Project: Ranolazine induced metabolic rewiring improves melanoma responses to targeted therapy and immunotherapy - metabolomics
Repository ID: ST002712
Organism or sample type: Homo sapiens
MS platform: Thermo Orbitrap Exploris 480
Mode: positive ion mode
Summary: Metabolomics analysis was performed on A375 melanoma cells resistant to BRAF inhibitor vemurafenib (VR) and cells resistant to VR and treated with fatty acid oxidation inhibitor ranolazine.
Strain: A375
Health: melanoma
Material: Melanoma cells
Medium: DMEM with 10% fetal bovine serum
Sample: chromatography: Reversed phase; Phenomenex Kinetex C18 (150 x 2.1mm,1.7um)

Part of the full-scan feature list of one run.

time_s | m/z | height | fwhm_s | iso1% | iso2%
132 | 611.185 | 7.6e4 | 16 | - | -
132 | 137.133 | 5.6e4 | 3 | - | -
132 | 371.316 | 4.3e4 | 4 | - | -
132 | 351.274 | 4.0e4 | 1 | - | -
132 | 183.988 | 7.3e4 | 3 | - | -
133 | 256.227 | 3.6e5 | 2 | 18 | -
133 | 480.202 | 3.5e5 | 1 | 20 | -
133 | 329.269 | 2.0e5 | 2 | 24 | -
133 | 212.201 | 8.5e4 | 2 | - | -
133 | 463.175 | 8.1e4 | 2 | - | -
133 | 152.082 | 7.0e4 | 2 | - | -
133 | 196.156 | 7.0e4 | 2 | - | -
133 | 137.082 | 6.8e4 | 2 | - | -
133 | 347.279 | 6.2e4 | 2 | - | -
133 | 148.087 | 5.9e4 | 2 | - | -
133 | 126.972 | 5.7e4 | 6 | - | -
133 | 68.049 | 5.5e4 | 2 | - | -
133 | 130.098 | 4.8e4 | 2 | - | -
133 | 177.077 | 4.1e4 | 2 | - | -
133 | 99.055 | 8.3e5 | 2 | - | -
133 | 110.071 | 5.0e5 | 3 | - | -
133 | 97.076 | 4.3e5 | 3 | - | -
133 | 101.071 | 3.8e5 | 3 | - | -
133 | 163.098 | 3.6e5 | 3 | - | -
133 | 122.071 | 2.7e5 | 3 | - | -
133 | 135.080 | 8.3e4 | 4 | - | -
133 | 160.074 | 8.0e4 | 2 | - | -
133 | 528.272 | 8.0e4 | 1 | - | -
133 | 175.098 | 7.2e4 | 2 | - | -
133 | 772.077 | 6.9e4 | 11 | - | -
133 | 421.767 | 6.5e4 | 5 | - | -
133 | 542.218 | 6.1e4 | 1 | - | -
133 | 540.411 | 5.6e4 | 3 | - | -
133 | 588.432 | 5.4e4 | 1 | - | -
133 | 197.103 | 4.8e4 | 4 | - | -
133 | 190.109 | 4.8e4 | 2 | - | -
133 | 86.097 | 4.8e4 | 3 | - | -
133 | 785.086 | 4.5e4 | 8 | - | -
133 | 165.077 | 4.4e4 | 1 | - | -
133 | 191.143 | 1.3e5 | 1 | - | -
133 | 542.427 | 9.0e4 | 5 | - | -
133 | 367.332 | 7.8e4 | 1 | - | -
133 | 500.379 | 7.4e4 | 2 | - | -
133 | 235.133 | 7.3e4 | 2 | - | -
133 | 183.174 | 4.2e4 | 2 | - | -
133 | 452.358 | 4.2e4 | 3 | - | -
134 | 165.113 | 1.5e5 | 5 | - | -
134 | 167.129 | 1.5e5 | 5 | - | -
134 | 87.092 | 1.0e6 | 3 | - | -
134 | 111.092 | 6.9e5 | 3 | - | -
134 | 126.103 | 6.6e5 | 3 | - | -
134 | 112.087 | 4.6e5 | 1 | - | -
134 | 153.113 | 3.5e5 | 8 | - | -
134 | 155.129 | 2.6e5 | 5 | - | -
134 | 138.103 | 1.8e5 | 8 | - | -
134 | 70.065 | 1.4e5 | 6 | - | -
134 | 183.080 | 1.3e5 | 1 | - | -
134 | 456.353 | 6.1e4 | 1 | - | -
134 | 496.384 | 5.0e4 | 4 | - | -
134 | 408.332 | 4.9e4 | 6 | - | -
134 | 170.096 | 2.7e5 | 99 | - | -
134 | 327.253 | 2.1e5 | 3 | - | -
134 | 285.206 | 8.7e4 | 2 | - | -
134 | 307.248 | 8.4e4 | 2 | - | -
134 | 180.081 | 5.2e4 | 1 | - | -
134 | 779.578 | 4.9e4 | 8 | - | -
134 | 117.028 | 4.7e4 | 5 | - | -
134 | 364.306 | 4.2e4 | 1 | - | -
134 | 283.227 | 4.0e4 | 2 | - | -
134 | 141.959 | 6.0e5 | 44 | - | -
134 | 526.293 | 3.5e5 | 2 | 27 | -
134 | 302.233 | 2.2e5 | 2 | - | -
134 | 307.188 | 1.7e5 | 2 | - | -
134 | 371.327 | 1.2e5 | 3 | - | -
134 | 367.245 | 1.1e5 | 4 | - | -
134 | 227.201 | 1.1e5 | 2 | - | -
134 | 362.290 | 6.7e4 | 2 | - | -
134 | 248.148 | 6.3e4 | 11 | - | -
134 | 324.274 | 5.1e4 | 1 | - | -
134 | 249.182 | 4.9e4 | 2 | - | -
134 | 119.029 | 4.6e4 | 4 | - | -
134 | 386.327 | 4.5e4 | 3 | - | -
134 | 224.988 | 4.3e4 | 6 | - | -
135 | 183.988 | 1.1e5 | 9 | - | -
135 | 345.264 | 8.6e4 | 2 | - | -
135 | 112.519 | 4.7e4 | 3 | - | -
135 | 200.996 | 4.0e4 | 6 | - | -
135 | 329.230 | 4.0e4 | 1 | - | -
135 | 299.258 | 2.0e5 | 1 | - | -
135 | 263.222 | 6.1e4 | 1 | - | -
135 | 126.103 | 7.0e5 | 1 | - | -
135 | 163.098 | 5.0e5 | 1 | - | -
135 | 74.060 | 4.7e5 | 5 | - | -
135 | 101.071 | 4.7e5 | 1 | - | -
135 | 112.087 | 4.6e5 | 1 | - | -
135 | 99.092 | 3.5e5 | 1 | - | -
135 | 179.093 | 3.1e5 | 1 | - | -
135 | 122.071 | 3.1e5 | 1 | - | -
135 | 155.129 | 3.0e5 | 1 | - | -
135 | 100.039 | 2.2e5 | 1 | - | -
135 | 98.071 | 2.2e5 | 1 | - | -
135 | 167.129 | 2.0e5 | 1 | - | -
135 | 125.090 | 1.9e5 | 1 | - | -
135 | 72.081 | 1.7e5 | 1 | - | -
135 | 84.064 | 1.6e5 | 1 | - | -
135 | 281.247 | 1.6e5 | 3 | - | -
135 | 169.145 | 1.6e5 | 1 | - | -
135 | 152.118 | 1.5e5 | 1 | - | -
135 | 138.066 | 1.2e5 | 5 | - | -
135 | 196.156 | 9.7e4 | 1 | - | -
135 | 72.044 | 9.6e4 | 2 | - | -
135 | 135.079 | 8.8e4 | 4 | - | -
135 | 121.064 | 8.3e4 | 4 | - | -
135 | 154.097 | 7.2e4 | 2 | - | -
135 | 68.049 | 6.6e4 | 6 | - | -
135 | 129.102 | 5.8e4 | 13 | - | -
135 | 206.611 | 5.4e4 | 1 | - | -
135 | 117.102 | 4.9e4 | 12 | - | -
136 | 195.102 | 8.7e5 | 2 | 11 | -
136 | 100.063 | 3.6e5 | 2 | - | -
136 | 85.040 | 2.6e5 | 2 | - | -
136 | 167.070 | 2.2e5 | 2 | - | -
136 | 193.122 | 8.9e4 | 1 | - | -
136 | 227.124 | 6.4e4 | 2 | - | -
136 | 230.211 | 5.9e4 | 2 | - | -
136 | 327.214 | 5.5e4 | 10 | - | -
136 | 441.277 | 4.8e4 | 9 | - | -
136 | 468.390 | 4.4e4 | 6 | - | -
136 | 180.990 | 1.0e5 | 44 | - | -
136 | 199.169 | 7.0e4 | 3 | - | -
136 | 279.159 | 5.8e4 | 2 | - | -
136 | 182.009 | 2.5e5 | 2 | - | -
136 | 90.008 | 2.7e5 | 12 | - | -
136 | 163.991 | 2.6e5 | 24 | - | -
136 | 175.131 | 5.4e4 | 7 | - | -
136 | 224.012 | 4.7e4 | 7 | - | -
136 | 244.227 | 4.0e4 | 1 | - | -
137 | 788.547 | 5.2e4 | 6 | - | -
137 | 804.552 | 4.3e4 | 2 | - | -
137 | 112.520 | 7.0e4 | 2 | - | -
137 | 86.097 | 5.8e4 | 12 | - | -
137 | 812.552 | 5.1e4 | 4 | - | -
137 | 186.185 | 4.9e4 | 6 | - | -
137 | 126.103 | 9.2e5 | 2 | 6 | 3
137 | 111.092 | 9.1e5 | 3 | - | -
137 | 97.076 | 6.6e5 | 4 | - | -
137 | 112.087 | 6.3e5 | 4 | - | -
137 | 99.092 | 3.4e5 | 4 | - | -
137 | 151.098 | 2.6e5 | 4 | - | -
137 | 138.103 | 2.4e5 | 5 | - | -
137 | 140.118 | 2.0e5 | 3 | - | -
137 | 114.103 | 1.8e5 | 3 | - | -
137 | 101.107 | 1.7e5 | 3 | - | -
137 | 131.082 | 1.6e5 | 2 | - | -
137 | 161.082 | 1.5e5 | 4 | - | -
137 | 109.076 | 1.4e5 | 3 | - | -
137 | 142.098 | 1.1e5 | 2 | - | -
137 | 141.085 | 1.0e5 | 3 | - | -
137 | 167.093 | 1.0e5 | 6 | - | -
137 | 71.060 | 7.2e4 | 5 | - | -
137 | 139.098 | 5.6e4 | 2 | - | -
137 | 130.134 | 5.5e4 | 8 | - | -
137 | 109.101 | 4.5e4 | 7 | - | -
137 | 322.259 | 6.3e4 | 13 | - | -
137 | 84.044 | 5.3e4 | 12 | - | -
137 | 414.254 | 4.8e4 | 6 | - | -
137 | 116.524 | 4.6e4 | 2 | - | -
137 | 141.066 | 4.6e4 | 7 | - | -
137 | 278.609 | 4.2e4 | 2 | - | -
138 | 205.017 | 3.2e5 | 31 | - | -
138 | 502.293 | 3.0e5 | 2 | 33 | -
138 | 84.510 | 2.9e5 | 8 | - | -
138 | 111.522 | 2.0e5 | 16 | - | -
138 | 207.018 | 1.2e5 | 28 | - | -
138 | 255.232 | 1.1e5 | 4 | - | -
138 | 354.285 | 6.4e4 | 1 | - | -
138 | 424.363 | 4.5e4 | 5 | - | -
138 | 143.959 | 4.5e4 | 3 | - | -
138 | 194.115 | 4.4e4 | 7 | - | -
138 | 131.534 | 3.4e5 | 23 | - | -
138 | 209.013 | 5.3e4 | 12 | - | -
138 | 136.022 | 4.1e4 | 15 | - | -
138 | 558.421 | 5.6e4 | 2 | - | -
138 | 141.102 | 5.6e4 | 19 | - | -
138 | 447.180 | 6.9e5 | 2 | 29 | -
138 | 526.223 | 6.5e5 | 2 | 33 | -
138 | 490.223 | 3.1e5 | 2 | 34 | -
138 | 469.162 | 1.4e5 | 1 | - | -
138 | 341.138 | 9.5e4 | 1 | - | -
138 | 514.395 | 6.0e4 | 2 | - | -
139 | 129.066 | 1.2e5 | 3 | - | -
139 | 112.520 | 7.8e4 | 5 | - | -
139 | 197.103 | 6.9e4 | 7 | - | -
139 | 149.095 | 5.5e4 | 12 | - | -
139 | 200.093 | 5.4e4 | 7 | - | -
139 | 197.154 | 4.4e4 | 2 | - | -
139 | 101.035 | 2.9e5 | 4 | - | -
139 | 271.227 | 8.9e4 | 2 | - | -
139 | 470.369 | 7.1e4 | 2 | - | -
139 | 108.056 | 4.7e4 | 4 | - | -
139 | 289.674 | 5.1e4 | 3 | - | -
140 | 209.154 | 2.9e5 | 2 | - | -
140 | 401.341 | 2.7e5 | 4 | 31 | -
140 | 554.288 | 1.8e5 | 2 | 26 | -
140 | 426.343 | 9.5e4 | 2 | - | -
140 | 387.272 | 7.0e4 | 2 | - | -
140 | 153.113 | 4.6e5 | 4 | - | -
140 | 70.065 | 1.9e5 | 1 | - | -
140 | 382.316 | 1.4e5 | 2 | - | -
140 | 192.124 | 9.4e4 | 6 | - | -
140 | 156.150 | 5.8e4 | 6 | - | -
140 | 243.135 | 4.7e4 | 3 | - | -
140 | 176.093 | 4.6e4 | 4 | - | -
140 | 127.123 | 4.2e4 | 2 | - | -
140 | 191.129 | 4.0e4 | 3 | - | -
140 | 338.290 | 1.4e5 | 2 | - | -
140 | 321.264 | 8.4e4 | 2 | - | -
140 | 343.246 | 6.8e4 | 1 | - | -
140 | 294.264 | 1.5e5 | 2 | - | -
140 | 277.237 | 1.4e5 | 2 | - | -
140 | 299.219 | 1.2e5 | 2 | - | -
141 | 267.172 | 2.8e5 | 2 | - | -
141 | 340.357 | 1.3e5 | 5 | - | -
141 | 219.195 | 8.2e4 | 1 | - | -
141 | 417.345 | 3.2e5 | 2 | 24 | -
141 | 198.185 | 3.0e5 | 2 | 30 | -
141 | 235.169 | 2.1e5 | 1 | 19 | -
141 | 200.201 | 1.3e5 | 2 | - | -
141 | 449.327 | 8.1e4 | 1 | - | -
141 | 528.309 | 1.2e5 | 2 | 36 | -
141 | 357.300 | 2.1e5 | 3 | 29 | -
141 | 188.000 | 2.1e5 | 2 | - | -
141 | 614.405 | 2.0e5 | 8 | - | -
141 | 206.101 | 1.6e5 | 1 | - | -
141 | 176.106 | 1.5e5 | 2 | - | -
141 | 204.138 | 1.2e5 | 1 | - | -
141 | 397.292 | 9.9e4 | 2 | - | -
141 | 330.264 | 8.8e4 | 3 | - | -
141 | 375.310 | 6.3e4 | 5 | - | -
141 | 313.237 | 4.6e4 | 2 | - | -
141 | 339.289 | 4.5e4 | 4 | - | -
142 | 335.219 | 8.7e4 | 2 | - | -
142 | 296.258 | 8.6e4 | 6 | - | -
142 | 167.129 | 1.9e5 | 2 | - | -
142 | 365.136 | 1.2e5 | 2 | - | -
142 | 163.075 | 8.1e4 | 2 | - | -
142 | 142.134 | 7.7e4 | 8 | - | -
142 | 568.327 | 5.2e4 | 1 | - | -
142 | 162.090 | 5.0e4 | 5 | - | -
142 | 189.113 | 4.9e4 | 5 | - | -
142 | 165.113 | 1.8e5 | 3 | - | -
142 | 282.676 | 1.5e5 | 3 | 36 | -
142 | 169.145 | 1.4e5 | 5 | - | -
142 | 748.543 | 1.2e5 | 2 | 40 | -
142 | 154.134 | 1.2e5 | 2 | - | -
142 | 179.129 | 1.1e5 | 4 | - | -
142 | 181.145 | 9.8e4 | 2 | - | -
142 | 194.140 | 9.5e4 | 7 | - | -
142 | 180.124 | 7.5e4 | 9 | - | -
142 | 619.361 | 6.2e4 | 3 | - | -
142 | 263.163 | 5.7e4 | 4 | - | -
142 | 206.140 | 5.6e4 | 10 | - | -
142 | 183.160 | 4.6e4 | 7 | - | -
142 | 181.108 | 4.6e4 | 3 | - | -
142 | 193.145 | 4.1e4 | 6 | - | -
143 | 256.300 | 6.3e5 | 13 | 20 | -
143 | 343.154 | 6.3e4 | 2 | - | -
143 | 261.166 | 5.1e4 | 2 | - | -
143 | 431.179 | 5.0e4 | 4 | - | -
143 | 666.552 | 4.8e4 | 4 | - | -
143 | 298.347 | 4.3e4 | 7 | - | -
143 | 355.284 | 6.3e5 | 2 | 22 | -
143 | 262.163 | 5.0e5 | 3 | 29 | -
143 | 704.516 | 2.8e5 | 1 | 35 | -
143 | 600.926 | 9.9e4 | 2 | 63 | -
143 | 374.298 | 8.1e4 | 1 | - | -
143 | 414.307 | 5.8e4 | 2 | - | -
143 | 112.520 | 5.6e4 | 3 | - | -
143 | 613.933 | 4.8e4 | 2 | - | -
143 | 729.524 | 4.2e4 | 3 | - | -
143 | 283.677 | 4.1e4 | 2 | - | -
143 | 660.490 | 4.4e5 | 2 | 45 | -
143 | 530.288 | 2.6e5 | 3 | 23 | -
143 | 227.409 | 1.3e5 | 13 | - | -
143 | 665.445 | 9.7e4 | 2 | - | -
143 | 383.204 | 5.9e4 | 3 | - | -
143 | 421.233 | 3.8e5 | 2 | 20 | -
143 | 444.332 | 4.8e4 | 2 | - | -
143 | 194.115 | 4.2e4 | 3 | - | -
143 | 221.154 | 4.0e4 | 1 | - | -
144 | 616.463 | 8.1e5 | 2 | 29 | -
144 | 621.419 | 1.2e5 | 2 | - | -
144 | 306.264 | 7.4e4 | 2 | - | -
144 | 669.174 | 4.0e4 | 2 | - | -
144 | 400.306 | 6.0e4 | 1 | - | -
144 | 572.437 | 9.3e5 | 2 | 32 | 7
144 | 97.076 | 6.1e5 | 2 | - | -
144 | 122.071 | 2.9e5 | 2 | - | -
144 | 70.065 | 2.2e5 | 2 | - | -
144 | 136.087 | 1.8e5 | 1 | - | -
144 | 577.392 | 1.7e5 | 2 | 35 | -
144 | 140.118 | 1.7e5 | 1 | - | -
144 | 86.079 | 1.4e5 | 2 | - | -
144 | 125.107 | 1.4e5 | 1 | - | -
144 | 129.122 | 6.8e4 | 3 | - | -
144 | 146.980 | 5.0e5 | 15 | - | -
144 | 707.169 | 1.6e5 | 3 | 56 | 42
144 | 667.177 | 1.0e5 | 3 | 55 | -
144 | 78.024 | 5.8e4 | 3 | - | -
144 | 676.421 | 5.6e4 | 12 | - | -
144 | 155.993 | 4.9e4 | 3 | - | -
144 | 300.290 | 4.3e4 | 4 | - | -
144 | 175.090 | 4.2e4 | 4 | - | -
144 | 428.771 | 4.1e4 | 5 | - | -
145 | 533.366 | 2.4e5 | 1 | - | -
145 | 117.028 | 4.3e4 | 3 | - | -
145 | 549.416 | 4.0e4 | 2 | - | -
145 | 149.023 | 6.4e5 | 2 | 7 | -
145 | 373.295 | 3.7e5 | 3 | - | -
145 | 489.340 | 2.9e5 | 1 | 18 | -
145 | 396.280 | 2.1e5 | 3 | - | -
145 | 205.086 | 1.4e5 | 1 | - | -
145 | 208.069 | 1.2e5 | 1 | - | -
145 | 258.243 | 6.3e4 | 4 | - | -
145 | 799.544 | 5.5e4 | 27 | 65 | -
145 | 445.314 | 3.3e5 | 1 | 22 | -
145 | 227.411 | 1.1e5 | 4 | - | -
146 | 401.287 | 3.9e5 | 2 | 23 | -
146 | 396.332 | 8.2e5 | 2 | 24 | -
146 | 125.107 | 1.3e5 | 2 | - | -
146 | 379.305 | 8.6e4 | 1 | - | -
146 | 139.123 | 6.1e4 | 2 | - | -
146 | 162.090 | 5.0e4 | 3 | - | -
146 | 139.098 | 5.0e4 | 4 | - | -
146 | 352.306 | 5.1e5 | 2 | 17 | -
146 | 357.261 | 2.6e5 | 2 | 23 | -
146 | 202.109 | 1.0e5 | 4 | - | -
146 | 335.279 | 2.0e5 | 2 | 24 | -
147 | 128.118 | 9.1e5 | 2 | - | -
147 | 395.277 | 8.5e5 | 3 | - | -
147 | 123.079 | 7.1e5 | 2 | - | -
147 | 126.103 | 7.0e5 | 2 | - | -
147 | 111.092 | 6.8e5 | 2 | - | -
147 | 97.076 | 6.4e5 | 2 | - | -
147 | 390.322 | 4.9e5 | 3 | 19 | -
147 | 112.087 | 4.5e5 | 2 | - | -
147 | 95.061 | 3.8e5 | 2 | - | -
147 | 122.071 | 3.7e5 | 2 | - | -
147 | 308.280 | 3.1e5 | 1 | 19 | -
147 | 136.087 | 3.0e5 | 1 | - | -
147 | 98.071 | 2.7e5 | 2 | - | -
147 | 291.253 | 2.5e5 | 1 | - | -
147 | 313.235 | 2.4e5 | 1 | 17 | -
147 | 96.068 | 2.2e5 | 2 | - | -
147 | 149.082 | 2.1e5 | 2 | - | -
147 | 138.103 | 2.1e5 | 2 | - | -
147 | 101.035 | 1.8e5 | 2 | - | -
147 | 125.071 | 1.5e5 | 2 | - | -
147 | 161.082 | 1.5e5 | 3 | - | -
147 | 135.079 | 1.4e5 | 1 | - | -
147 | 107.061 | 1.4e5 | 2 | - | -
147 | 109.076 | 1.3e5 | 2 | - | -
147 | 120.056 | 1.1e5 | 1 | - | -
147 | 234.624 | 1.0e5 | 4 | - | -
147 | 160.074 | 9.7e4 | 7 | - | -
147 | 108.068 | 9.6e4 | 2 | - | -
147 | 148.087 | 9.5e4 | 2 | - | -
147 | 82.053 | 9.5e4 | 2 | - | -
147 | 150.103 | 8.8e4 | 2 | - | -
147 | 100.059 | 8.7e4 | 1 | - | -
147 | 108.056 | 5.9e4 | 2 | - | -
147 | 176.093 | 4.8e4 | 17 | - | -
147 | 143.959 | 4.6e4 | 8 | - | -
147 | 132.035 | 4.2e4 | 6 | - | -
147 | 400.342 | 3.2e5 | 9 | - | -
147 | 700.572 | 2.0e5 | 4 | 39 | -
147 | 139.988 | 1.9e5 | 41 | - | -
147 | 556.304 | 1.2e5 | 3 | 39 | -
147 | 141.983 | 8.2e4 | 16 | - | -
147 | 722.555 | 5.6e4 | 6 | - | -
147 | 729.524 | 4.3e4 | 3 | - | -
147 | 157.097 | 4.2e4 | 8 | - | -
147 | 112.519 | 5.9e4 | 3 | - | -
148 | 138.995 | 6.1e4 | 28 | - | -
148 | 188.979 | 4.0e4 | 4 | - | -
148 | 516.296 | 1.0e5 | 2 | - | -
148 | 273.097 | 4.6e4 | 2 | - | -
148 | 578.312 | 4.5e4 | 1 | - | -
148 | 427.267 | 4.4e4 | 5 | - | -
148 | 105.520 | 4.3e4 | 6 | - | -
148 | 344.215 | 4.2e4 | 14 | - | -
148 | 90.008 | 1.8e5 | 9 | - | -
148 | 164.118 | 5.6e4 | 13 | - | -
148 | 145.986 | 5.2e4 | 38 | - | -
149 | 90.507 | 2.2e5 | 6 | - | -
149 | 315.174 | 8.7e4 | 1 | - | -
149 | 678.479 | 5.6e4 | 1 | - | -
149 | 278.132 | 4.2e4 | 6 | - | -
149 | 440.385 | 4.0e4 | 1 | - | -
150 | 96.056 | 1.3e5 | 2 | - | -
